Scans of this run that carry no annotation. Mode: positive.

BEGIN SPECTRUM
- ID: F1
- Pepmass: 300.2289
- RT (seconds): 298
m/z 159.0677 intensiteit 25
m/z 160.0717 intensiteit 5
m/z 168.0813 intensiteit 3
m/z 172.0745 intensiteit 25
m/z 173.0826 intensiteit 3
m/z 175.0633 intensiteit 3
m/z 184.0755 intensiteit 27
m/z 185.0811 intensiteit 9
m/z 186.0899 intensiteit 5
m/z 187.0939 intensiteit 2
m/z 198.0907 intensiteit 3
m/z 199.0941 intensiteit 2
m/z 298.2169 intensiteit 55
m/z 300.2327 intensiteit 100
END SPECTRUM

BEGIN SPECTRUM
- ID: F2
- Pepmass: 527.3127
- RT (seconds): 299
m/z 123.0396 intensiteit 7
m/z 169.0520 intensiteit 9
m/z 172.0738 intensiteit 7
m/z 187.0589 intensiteit 7
m/z 211.1316 intensiteit 44
m/z 227.1076 intensiteit 6
m/z 268.1576 intensiteit 8
m/z 270.1969 intensiteit 7
m/z 305.1216 intensiteit 6
m/z 343.1832 intensiteit 7
m/z 357.1905 intensiteit 53
m/z 358.1936 intensiteit 19
m/z 363.2592 intensiteit 7
m/z 381.2613 intensiteit 100
m/z 382.2679 intensiteit 15
m/z 410.2582 intensiteit 7
m/z 415.2208 intensiteit 12
m/z 453.2502 intensiteit 7
END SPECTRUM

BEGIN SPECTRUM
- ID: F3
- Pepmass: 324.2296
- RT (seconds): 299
m/z 130.0601 intensiteit 6
m/z 146.0256 intensiteit 8
m/z 159.0650 intensiteit 34
m/z 169.0851 intensiteit 7
m/z 172.0713 intensiteit 67
m/z 173.0115 intensiteit 7
m/z 181.0424 intensiteit 7
m/z 182.0963 intensiteit 14
m/z 183.0663 intensiteit 9
m/z 184.0760 intensiteit 31
m/z 185.0839 intensiteit 9
m/z 186.0898 intensiteit 8
m/z 190.0359 intensiteit 12
m/z 198.0896 intensiteit 71
m/z 199.0927 intensiteit 10
m/z 210.0856 intensiteit 8
m/z 290.1344 intensiteit 6
m/z 324.2315 intensiteit 100
END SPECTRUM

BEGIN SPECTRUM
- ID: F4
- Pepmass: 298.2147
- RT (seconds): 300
m/z 158.0594 intensiteit 3
m/z 159.0673 intensiteit 25
m/z 160.0712 intensiteit 3
m/z 168.0811 intensiteit 6
m/z 172.0756 intensiteit 18
m/z 173.0782 intensiteit 2
m/z 184.0753 intensiteit 45
m/z 185.0815 intensiteit 26
m/z 186.0895 intensiteit 8
m/z 187.0906 intensiteit 1
m/z 198.0897 intensiteit 7
m/z 298.2187 intensiteit 100
END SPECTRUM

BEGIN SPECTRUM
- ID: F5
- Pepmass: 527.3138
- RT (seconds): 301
m/z 129.0575 intensiteit 5
m/z 169.0492 intensiteit 7
m/z 185.0120 intensiteit 5
m/z 185.0870 intensiteit 5
m/z 187.0607 intensiteit 8
m/z 211.1312 intensiteit 31
m/z 212.1279 intensiteit 6
m/z 215.1372 intensiteit 5
m/z 263.0361 intensiteit 5
m/z 270.1799 intensiteit 5
m/z 282.7981 intensiteit 5
m/z 357.1885 intensiteit 34
m/z 358.1926 intensiteit 11
m/z 381.2624 intensiteit 83
m/z 382.2636 intensiteit 15
m/z 409.1828 intensiteit 7
m/z 525.3005 intensiteit 5
m/z 527.3157 intensiteit 100
END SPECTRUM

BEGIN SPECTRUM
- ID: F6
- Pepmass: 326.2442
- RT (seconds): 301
m/z 158.0592 intensiteit 3
m/z 159.0665 intensiteit 24
m/z 160.0712 intensiteit 4
m/z 172.0755 intensiteit 28
m/z 173.0812 intensiteit 9
m/z 183.0671 intensiteit 3
m/z 184.0748 intensiteit 19
m/z 185.0828 intensiteit 9
m/z 186.0903 intensiteit 8
m/z 190.0307 intensiteit 7
m/z 198.0884 intensiteit 34
m/z 199.0986 intensiteit 10
m/z 224.1107 intensiteit 3
m/z 226.1148 intensiteit 3
m/z 246.1752 intensiteit 3
m/z 270.1862 intensiteit 3
m/z 324.2313 intensiteit 42
m/z 326.2466 intensiteit 100
END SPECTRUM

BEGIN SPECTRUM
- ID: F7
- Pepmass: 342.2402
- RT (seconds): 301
m/z 146.0568 intensiteit 7
m/z 156.0756 intensiteit 9
m/z 158.0593 intensiteit 7
m/z 159.0657 intensiteit 20
m/z 168.0836 intensiteit 7
m/z 172.0726 intensiteit 35
m/z 175.0659 intensiteit 18
m/z 180.0231 intensiteit 7
m/z 184.0729 intensiteit 12
m/z 185.0349 intensiteit 9
m/z 186.0898 intensiteit 23
m/z 196.0765 intensiteit 12
m/z 240.1271 intensiteit 10
m/z 244.1292 intensiteit 16
m/z 296.2242 intensiteit 7
m/z 324.2257 intensiteit 23
m/z 340.2256 intensiteit 27
m/z 342.2424 intensiteit 100
END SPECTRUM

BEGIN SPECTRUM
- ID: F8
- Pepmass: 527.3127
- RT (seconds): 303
m/z 71.0439 intensiteit 7
m/z 85.0286 intensiteit 7
m/z 87.0413 intensiteit 8
m/z 158.9956 intensiteit 12
m/z 207.0067 intensiteit 8
m/z 211.1301 intensiteit 65
m/z 212.1315 intensiteit 15
m/z 229.1580 intensiteit 8
m/z 245.0263 intensiteit 8
m/z 293.9247 intensiteit 8
m/z 320.1551 intensiteit 9
m/z 357.1883 intensiteit 84
m/z 358.1894 intensiteit 22
m/z 381.2605 intensiteit 89
m/z 382.2647 intensiteit 44
m/z 415.2454 intensiteit 9
m/z 416.2442 intensiteit 9
m/z 527.3187 intensiteit 100
END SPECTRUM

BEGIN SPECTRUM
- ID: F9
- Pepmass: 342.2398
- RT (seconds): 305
m/z 158.0582 intensiteit 11
m/z 159.0675 intensiteit 31
m/z 160.0741 intensiteit 5
m/z 162.0537 intensiteit 5
m/z 172.0730 intensiteit 9
m/z 173.0738 intensiteit 6
m/z 175.0634 intensiteit 6
m/z 183.0684 intensiteit 7
m/z 184.0742 intensiteit 8
m/z 185.0799 intensiteit 4
m/z 186.0873 intensiteit 9
m/z 188.0646 intensiteit 10
m/z 198.0892 intensiteit 10
m/z 200.1007 intensiteit 6
m/z 212.1061 intensiteit 5
m/z 324.2314 intensiteit 14
m/z 340.2247 intensiteit 31
m/z 342.2427 intensiteit 100
END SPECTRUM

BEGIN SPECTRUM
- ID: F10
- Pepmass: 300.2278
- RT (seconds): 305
m/z 130.0587 intensiteit 2
m/z 159.0653 intensiteit 22
m/z 160.0764 intensiteit 2
m/z 170.0644 intensiteit 2
m/z 172.0733 intensiteit 14
m/z 173.0821 intensiteit 5
m/z 174.0879 intensiteit 2
m/z 175.0662 intensiteit 2
m/z 183.0633 intensiteit 2
m/z 184.0765 intensiteit 14
m/z 185.0829 intensiteit 14
m/z 186.0900 intensiteit 2
m/z 198.0950 intensiteit 2
m/z 200.0775 intensiteit 2
m/z 214.0892 intensiteit 3
m/z 217.0768 intensiteit 2
m/z 298.2178 intensiteit 39
m/z 300.2322 intensiteit 100
END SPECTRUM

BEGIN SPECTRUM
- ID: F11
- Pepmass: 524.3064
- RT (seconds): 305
m/z 85.0235 intensiteit 23
m/z 99.0107 intensiteit 14
m/z 129.0532 intensiteit 13
m/z 153.1287 intensiteit 19
m/z 169.0601 intensiteit 16
m/z 170.9967 intensiteit 13
m/z 182.9943 intensiteit 16
m/z 203.0247 intensiteit 24
m/z 211.1295 intensiteit 34
m/z 239.0467 intensiteit 16
m/z 245.0363 intensiteit 22
m/z 305.1271 intensiteit 16
m/z 329.1388 intensiteit 13
m/z 357.1903 intensiteit 78
m/z 358.1901 intensiteit 24
m/z 373.2275 intensiteit 25
m/z 379.2362 intensiteit 24
m/z 381.2646 intensiteit 100
END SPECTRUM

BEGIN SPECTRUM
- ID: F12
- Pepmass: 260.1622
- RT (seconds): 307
m/z 116.0501 intensiteit 4
m/z 130.0571 intensiteit 3
m/z 133.0487 intensiteit 3
m/z 146.0606 intensiteit 3
m/z 147.0652 intensiteit 6
m/z 148.0587 intensiteit 4
m/z 158.0485 intensiteit 4
m/z 160.0743 intensiteit 3
m/z 162.0644 intensiteit 3
m/z 174.0524 intensiteit 4
m/z 175.0633 intensiteit 48
m/z 176.0665 intensiteit 8
m/z 183.0546 intensiteit 4
m/z 186.0419 intensiteit 3
m/z 188.0688 intensiteit 14
m/z 214.1284 intensiteit 5
m/z 258.1533 intensiteit 5
m/z 260.1649 intensiteit 100
END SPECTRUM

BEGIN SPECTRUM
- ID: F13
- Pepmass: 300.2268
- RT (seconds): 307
m/z 112.9672 intensiteit 4
m/z 147.0598 intensiteit 3
m/z 159.0675 intensiteit 30
m/z 160.0708 intensiteit 3
m/z 168.0934 intensiteit 3
m/z 172.0749 intensiteit 9
m/z 173.0808 intensiteit 8
m/z 174.0662 intensiteit 3
m/z 175.0660 intensiteit 4
m/z 176.0735 intensiteit 5
m/z 184.0761 intensiteit 16
m/z 185.0808 intensiteit 6
m/z 186.0917 intensiteit 6
m/z 187.0954 intensiteit 3
m/z 192.0627 intensiteit 4
m/z 227.0976 intensiteit 3
m/z 298.2199 intensiteit 42
m/z 300.2310 intensiteit 100
END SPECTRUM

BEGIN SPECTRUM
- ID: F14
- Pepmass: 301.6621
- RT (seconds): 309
m/z 111.0447 intensiteit 20
m/z 146.0595 intensiteit 27
m/z 159.0629 intensiteit 36
m/z 172.0775 intensiteit 54
m/z 174.0579 intensiteit 40
m/z 175.0630 intensiteit 100
m/z 178.0443 intensiteit 35
m/z 184.0711 intensiteit 43
m/z 186.0642 intensiteit 20
m/z 187.0553 intensiteit 20
m/z 188.0717 intensiteit 49
m/z 200.0762 intensiteit 27
m/z 202.0116 intensiteit 22
m/z 202.0860 intensiteit 24
m/z 215.0957 intensiteit 21
m/z 286.1779 intensiteit 35
m/z 287.1815 intensiteit 24
m/z 299.2177 intensiteit 34
END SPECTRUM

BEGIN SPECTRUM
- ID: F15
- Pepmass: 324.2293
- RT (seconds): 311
m/z 159.0680 intensiteit 41
m/z 160.0730 intensiteit 11
m/z 172.0751 intensiteit 60
m/z 173.0796 intensiteit 15
m/z 183.0677 intensiteit 6
m/z 184.0757 intensiteit 37
m/z 185.0813 intensiteit 14
m/z 186.0877 intensiteit 7
m/z 190.0299 intensiteit 5
m/z 196.0764 intensiteit 4
m/z 198.0900 intensiteit 48
m/z 199.0957 intensiteit 10
m/z 200.1066 intensiteit 3
m/z 210.0896 intensiteit 7
m/z 212.1067 intensiteit 4
m/z 224.1139 intensiteit 3
m/z 225.1141 intensiteit 4
m/z 324.2335 intensiteit 100
END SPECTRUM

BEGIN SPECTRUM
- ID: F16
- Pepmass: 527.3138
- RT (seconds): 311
m/z 128.9850 intensiteit 8
m/z 169.0465 intensiteit 7
m/z 187.0563 intensiteit 9
m/z 211.1306 intensiteit 56
m/z 229.1339 intensiteit 8
m/z 230.0659 intensiteit 6
m/z 245.1309 intensiteit 9
m/z 246.1050 intensiteit 9
m/z 305.1168 intensiteit 6
m/z 306.1241 intensiteit 7
m/z 329.1266 intensiteit 8
m/z 357.1893 intensiteit 73
m/z 358.1964 intensiteit 18
m/z 359.1882 intensiteit 10
m/z 381.2604 intensiteit 80
m/z 382.2628 intensiteit 27
m/z 414.0492 intensiteit 6
m/z 527.3203 intensiteit 100
END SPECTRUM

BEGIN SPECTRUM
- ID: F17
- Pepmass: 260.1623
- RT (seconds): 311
m/z 93.0525 intensiteit 3
m/z 130.0659 intensiteit 3
m/z 146.0609 intensiteit 4
m/z 147.0655 intensiteit 14
m/z 148.0665 intensiteit 3
m/z 158.0566 intensiteit 2
m/z 159.0666 intensiteit 5
m/z 162.0482 intensiteit 2
m/z 175.0636 intensiteit 48
m/z 176.0597 intensiteit 7
m/z 186.0582 intensiteit 3
m/z 187.0519 intensiteit 3
m/z 188.0676 intensiteit 4
m/z 189.0771 intensiteit 4
m/z 207.0250 intensiteit 2
m/z 253.2560 intensiteit 3
m/z 258.1744 intensiteit 2
m/z 260.1641 intensiteit 100
END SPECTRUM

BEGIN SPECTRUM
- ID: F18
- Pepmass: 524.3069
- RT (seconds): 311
m/z 135.1153 intensiteit 24
m/z 161.0193 intensiteit 16
m/z 171.1391 intensiteit 31
m/z 187.0519 intensiteit 22
m/z 193.1155 intensiteit 16
m/z 196.0764 intensiteit 15
m/z 211.1289 intensiteit 100
m/z 261.1785 intensiteit 13
m/z 263.1205 intensiteit 17
m/z 269.1054 intensiteit 25
m/z 274.1399 intensiteit 13
m/z 287.1179 intensiteit 19
m/z 309.1763 intensiteit 16
m/z 311.1157 intensiteit 14
m/z 357.1881 intensiteit 62
m/z 381.2614 intensiteit 66
m/z 432.9237 intensiteit 14
m/z 507.2880 intensiteit 17
END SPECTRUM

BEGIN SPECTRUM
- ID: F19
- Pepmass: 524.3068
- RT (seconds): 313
m/z 71.0422 intensiteit 10
m/z 97.0607 intensiteit 11
m/z 172.1406 intensiteit 11
m/z 187.0607 intensiteit 15
m/z 191.0220 intensiteit 12
m/z 211.1312 intensiteit 45
m/z 231.0145 intensiteit 12
m/z 245.0271 intensiteit 11
m/z 245.1006 intensiteit 18
m/z 263.1189 intensiteit 12
m/z 272.1596 intensiteit 14
m/z 287.1160 intensiteit 13
m/z 290.1668 intensiteit 14
m/z 331.1564 intensiteit 15
m/z 357.1880 intensiteit 53
m/z 381.2602 intensiteit 100
m/z 416.2236 intensiteit 11
m/z 433.2291 intensiteit 13
END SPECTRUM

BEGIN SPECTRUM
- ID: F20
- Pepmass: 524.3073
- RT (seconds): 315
m/z 85.0333 intensiteit 17
m/z 98.9728 intensiteit 15
m/z 153.1289 intensiteit 25
m/z 159.0004 intensiteit 13
m/z 185.0090 intensiteit 12
m/z 189.0713 intensiteit 12
m/z 201.1068 intensiteit 11
m/z 209.0847 intensiteit 11
m/z 211.1320 intensiteit 48
m/z 227.0951 intensiteit 13
m/z 245.1083 intensiteit 21
m/z 247.1364 intensiteit 16
m/z 263.1082 intensiteit 29
m/z 287.1172 intensiteit 14
m/z 357.1871 intensiteit 57
m/z 381.2576 intensiteit 100
m/z 391.1652 intensiteit 13
m/z 416.2446 intensiteit 17
END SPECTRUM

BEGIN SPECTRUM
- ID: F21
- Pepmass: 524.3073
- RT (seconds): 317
m/z 135.1154 intensiteit 27
m/z 153.1292 intensiteit 35
m/z 158.9967 intensiteit 25
m/z 171.1358 intensiteit 27
m/z 185.0110 intensiteit 31
m/z 187.0518 intensiteit 30
m/z 211.1329 intensiteit 72
m/z 227.0970 intensiteit 25
m/z 245.1027 intensiteit 53
m/z 263.0464 intensiteit 66
m/z 263.1101 intensiteit 28
m/z 287.1179 intensiteit 32
m/z 305.1282 intensiteit 27
m/z 331.1394 intensiteit 36
m/z 357.1902 intensiteit 99
m/z 381.2590 intensiteit 100
m/z 415.2315 intensiteit 26
m/z 433.2502 intensiteit 32
END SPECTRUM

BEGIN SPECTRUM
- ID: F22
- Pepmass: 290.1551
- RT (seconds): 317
m/z 123.9886 intensiteit 4
m/z 146.0594 intensiteit 4
m/z 147.0598 intensiteit 5
m/z 158.0565 intensiteit 8
m/z 159.0678 intensiteit 7
m/z 162.0497 intensiteit 7
m/z 175.0601 intensiteit 20
m/z 177.0675 intensiteit 4
m/z 178.0442 intensiteit 4
m/z 187.0559 intensiteit 4
m/z 188.0743 intensiteit 15
m/z 200.0898 intensiteit 4
m/z 209.0908 intensiteit 4
m/z 227.1037 intensiteit 4
m/z 245.1105 intensiteit 12
m/z 263.1195 intensiteit 6
m/z 288.1024 intensiteit 4
m/z 288.1978 intensiteit 100
END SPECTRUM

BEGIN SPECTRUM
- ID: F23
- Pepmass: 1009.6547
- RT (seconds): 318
m/z 111.0457 intensiteit 3
m/z 135.1164 intensiteit 9
m/z 153.1263 intensiteit 52
m/z 154.1297 intensiteit 5
m/z 171.1374 intensiteit 100
m/z 172.1414 intensiteit 7
m/z 189.1473 intensiteit 29
m/z 190.1479 intensiteit 3
m/z 239.0913 intensiteit 5
m/z 275.1114 intensiteit 6
m/z 293.1231 intensiteit 8
m/z 341.2674 intensiteit 10
m/z 359.2795 intensiteit 14
m/z 360.2827 intensiteit 3
END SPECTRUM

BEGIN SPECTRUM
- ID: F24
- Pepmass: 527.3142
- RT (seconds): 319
m/z 135.1227 intensiteit 7
m/z 146.9930 intensiteit 7
m/z 169.0476 intensiteit 9
m/z 187.0597 intensiteit 16
m/z 193.1154 intensiteit 7
m/z 209.0844 intensiteit 8
m/z 211.1301 intensiteit 64
m/z 219.0156 intensiteit 7
m/z 245.1086 intensiteit 8
m/z 263.0462 intensiteit 10
m/z 263.1161 intensiteit 9
m/z 313.1340 intensiteit 10
m/z 320.8167 intensiteit 7
m/z 357.1873 intensiteit 86
m/z 358.1895 intensiteit 21
m/z 381.2594 intensiteit 88
m/z 382.2620 intensiteit 31
m/z 527.3204 intensiteit 100
END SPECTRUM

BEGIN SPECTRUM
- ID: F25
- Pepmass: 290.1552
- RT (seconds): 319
m/z 147.0643 intensiteit 5
m/z 159.0679 intensiteit 3
m/z 172.0735 intensiteit 4
m/z 175.0635 intensiteit 34
m/z 176.0643 intensiteit 6
m/z 188.0707 intensiteit 15
m/z 245.1060 intensiteit 5
m/z 288.1953 intensiteit 100
END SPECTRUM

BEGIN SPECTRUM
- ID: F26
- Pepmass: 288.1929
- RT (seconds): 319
m/z 146.0586 intensiteit 10
m/z 147.0665 intensiteit 8
m/z 158.0565 intensiteit 3
m/z 159.0646 intensiteit 6
m/z 160.0663 intensiteit 3
m/z 162.0589 intensiteit 5
m/z 174.0561 intensiteit 6
m/z 175.0620 intensiteit 28
m/z 176.0655 intensiteit 10
m/z 184.0833 intensiteit 3
m/z 186.0546 intensiteit 34
m/z 187.0546 intensiteit 10
m/z 188.0670 intensiteit 14
m/z 189.0752 intensiteit 6
m/z 201.0794 intensiteit 6
m/z 202.0856 intensiteit 3
m/z 286.1802 intensiteit 64
m/z 288.1963 intensiteit 100
END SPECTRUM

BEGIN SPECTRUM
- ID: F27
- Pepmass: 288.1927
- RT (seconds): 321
m/z 132.0433 intensiteit 3
m/z 146.0544 intensiteit 6
m/z 147.0645 intensiteit 5
m/z 159.0652 intensiteit 6
m/z 172.0786 intensiteit 3
m/z 174.0555 intensiteit 3
m/z 175.0635 intensiteit 39
m/z 176.0712 intensiteit 5
m/z 184.0775 intensiteit 5
m/z 186.0546 intensiteit 31
m/z 187.0551 intensiteit 3
m/z 188.0706 intensiteit 10
m/z 189.0710 intensiteit 8
m/z 198.0897 intensiteit 3
m/z 201.0602 intensiteit 2
m/z 202.0866 intensiteit 3
m/z 286.1800 intensiteit 39
m/z 288.1950 intensiteit 100
END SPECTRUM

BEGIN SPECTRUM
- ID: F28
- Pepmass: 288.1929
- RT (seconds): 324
m/z 146.0565 intensiteit 7
m/z 147.0640 intensiteit 7
m/z 159.0674 intensiteit 3
m/z 172.0733 intensiteit 3
m/z 174.0567 intensiteit 3
m/z 175.0611 intensiteit 47
m/z 176.0721 intensiteit 6
m/z 184.0734 intensiteit 6
m/z 186.0543 intensiteit 29
m/z 187.0631 intensiteit 3
m/z 188.0683 intensiteit 12
m/z 189.0696 intensiteit 6
m/z 198.0895 intensiteit 3
m/z 201.0818 intensiteit 4
m/z 202.0899 intensiteit 3
m/z 244.1287 intensiteit 4
m/z 286.1798 intensiteit 49
m/z 288.1961 intensiteit 100
END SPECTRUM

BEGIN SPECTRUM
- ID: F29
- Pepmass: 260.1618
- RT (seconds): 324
m/z 146.0533 intensiteit 6
m/z 147.0643 intensiteit 5
m/z 158.0564 intensiteit 2
m/z 162.0561 intensiteit 3
m/z 170.0475 intensiteit 2
m/z 173.0781 intensiteit 3
m/z 175.0599 intensiteit 28
m/z 176.0677 intensiteit 7
m/z 186.0597 intensiteit 3
m/z 186.9993 intensiteit 3
m/z 188.0721 intensiteit 10
m/z 189.0751 intensiteit 9
m/z 200.1042 intensiteit 3
m/z 204.1003 intensiteit 2
m/z 214.1376 intensiteit 2
m/z 228.1745 intensiteit 3
m/z 258.1427 intensiteit 4
m/z 260.1641 intensiteit 100
END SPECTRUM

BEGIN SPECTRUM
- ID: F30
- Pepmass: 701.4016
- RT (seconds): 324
m/z 158.9953 intensiteit 7
m/z 169.0455 intensiteit 10
m/z 185.0057 intensiteit 5
m/z 211.1244 intensiteit 15
m/z 239.1621 intensiteit 6
m/z 315.1026 intensiteit 62
m/z 316.1169 intensiteit 12
m/z 333.1180 intensiteit 19
m/z 341.1633 intensiteit 6
m/z 373.1283 intensiteit 6
m/z 381.8468 intensiteit 6
m/z 409.2906 intensiteit 84
m/z 410.2903 intensiteit 10
m/z 503.2460 intensiteit 23
m/z 531.2806 intensiteit 7
m/z 555.3439 intensiteit 30
m/z 556.3473 intensiteit 9
m/z 701.4070 intensiteit 100
END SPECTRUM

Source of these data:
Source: Pseudomonas aeruginosa
Acquired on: microTOF LC
Preparation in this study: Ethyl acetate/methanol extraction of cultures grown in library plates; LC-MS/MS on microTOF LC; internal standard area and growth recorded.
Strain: PA14
Genotype: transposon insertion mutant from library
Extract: ethyl acetate/methanol
Dataset: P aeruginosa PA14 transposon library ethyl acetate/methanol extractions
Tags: proteomics
MassIVE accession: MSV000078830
